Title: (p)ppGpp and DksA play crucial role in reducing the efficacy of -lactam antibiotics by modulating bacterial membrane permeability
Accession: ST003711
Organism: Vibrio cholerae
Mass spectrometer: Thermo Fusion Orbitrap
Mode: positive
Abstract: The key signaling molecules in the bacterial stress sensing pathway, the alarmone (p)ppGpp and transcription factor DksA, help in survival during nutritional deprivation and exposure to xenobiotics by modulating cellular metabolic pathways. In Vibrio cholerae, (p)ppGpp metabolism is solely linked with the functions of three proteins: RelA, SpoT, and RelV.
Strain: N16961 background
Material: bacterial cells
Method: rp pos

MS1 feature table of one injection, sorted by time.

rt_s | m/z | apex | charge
437 | 279.1704 | 4.5e4 | -
437 | 629.6477 | 2.2e4 | 3
437 | 256.0792 | 7.4e3 | -
437 | 142.9494 | 5.7e3 | -
437 | 187.0713 | 5.6e3 | -
437 | 108.0809 | 5.2e3 | -
437 | 235.1905 | 5.2e3 | -
437 | 161.0961 | 4.7e3 | -
439 | 177.1638 | 1.3e4 | -
439 | 176.9845 | 5.9e3 | -
439 | 171.0628 | 4.8e3 | -
441 | 380.1817 | 3.7e4 | -
441 | 528.3029 | 3.1e4 | -
441 | 590.2680 | 2.9e4 | -
441 | 148.9757 | 2.6e4 | -
441 | 413.2761 | 1.5e4 | -
441 | 832.3929 | 1.4e4 | -
441 | 372.1061 | 1.0e4 | -
441 | 227.1642 | 6.0e3 | -
441 | 243.1955 | 5.4e3 | -
441 | 115.0384 | 4.3e3 | -
442 | 129.0911 | 2.6e4 | -
442 | 587.3404 | 1.8e4 | -
442 | 788.8759 | 1.7e4 | -
442 | 120.9809 | 1.5e4 | -
442 | 271.1693 | 8.7e3 | -
442 | 105.0398 | 6.9e3 | -
442 | 257.2112 | 5.6e3 | -
444 | 431.2502 | 1.9e4 | -
444 | 141.0910 | 1.7e4 | -
444 | 215.1431 | 1.1e4 | -
444 | 259.2268 | 9.1e3 | -
444 | 225.1122 | 8.1e3 | -
446 | 445.2458 | 3.2e4 | -
446 | 486.2924 | 3.0e4 | -
446 | 359.2289 | 2.1e4 | -
446 | 121.0165 | 1.1e4 | -
446 | 387.2604 | 8.0e3 | -
446 | 195.0992 | 6.4e3 | -
446 | 104.0707 | 4.6e3 | -
448 | 148.9757 | 2.4e4 | -
448 | 631.3298 | 2.3e4 | -
448 | 281.2476 | 8.6e3 | -
448 | 133.9595 | 5.4e3 | -
448 | 163.1482 | 4.8e3 | -
450 | 476.3067 | 4.3e4 | -
450 | 217.0472 | 1.7e4 | -
450 | 182.0812 | 1.6e4 | -
450 | 430.6030 | 1.6e4 | 3
450 | 334.7264 | 1.4e4 | -
450 | 195.0650 | 1.1e4 | -
450 | 136.0757 | 7.7e3 | -
450 | 116.0165 | 6.0e3 | -
450 | 250.2013 | 5.3e3 | -
450 | 81.0171 | 5.2e3 | -
451 | 445.2658 | 4.1e4 | -
451 | 474.2558 | 2.3e4 | -
451 | 213.0733 | 1.9e4 | -
451 | 601.3558 | 1.8e4 | -
453 | 82.9450 | 5.2e3 | -
455 | 572.3293 | 5.1e4 | -
455 | 373.2446 | 4.9e4 | -
455 | 671.3770 | 3.5e4 | -
455 | 191.0679 | 1.5e4 | -
455 | 123.0805 | 1.4e4 | -
455 | 118.0686 | 1.0e4 | -
455 | 456.2818 | 1.0e4 | -
455 | 187.0965 | 7.0e3 | -
455 | 520.1392 | 6.6e3 | -
455 | 359.2106 | 5.7e3 | -
455 | 169.0472 | 5.3e3 | -
457 | 425.2760 | 5.0e4 | -
457 | 444.2455 | 2.7e4 | -
457 | 429.2710 | 1.4e4 | -
457 | 169.0859 | 1.2e4 | -
457 | 175.0730 | 1.1e4 | -
457 | 88.0839 | 8.9e3 | -
457 | 156.1464 | 5.5e3 | -
457 | 136.1050 | 4.7e3 | -
458 | 162.9914 | 4.4e4 | -
458 | 520.3329 | 4.2e4 | -
458 | 525.2882 | 3.7e4 | -
458 | 257.1380 | 9.5e3 | -
458 | 129.0547 | 6.3e3 | -
458 | 188.1281 | 5.7e3 | -
458 | 181.0860 | 4.6e3 | -
460 | 231.1704 | 2.9e4 | -
460 | 153.0910 | 2.5e4 | -
460 | 141.0908 | 1.7e4 | -
460 | 208.1777 | 5.2e3 | -
462 | 262.0744 | 4.3e4 | -
462 | 284.0564 | 2.8e4 | -
462 | 151.0753 | 8.1e3 | -
462 | 175.9852 | 6.4e3 | -
464 | 181.0496 | 5.6e3 | -
464 | 273.2061 | 4.5e3 | -
466 | 162.9913 | 4.6e4 | -
466 | 614.8142 | 4.2e4 | 2
466 | 374.2289 | 4.0e4 | -
466 | 197.0784 | 3.6e4 | -
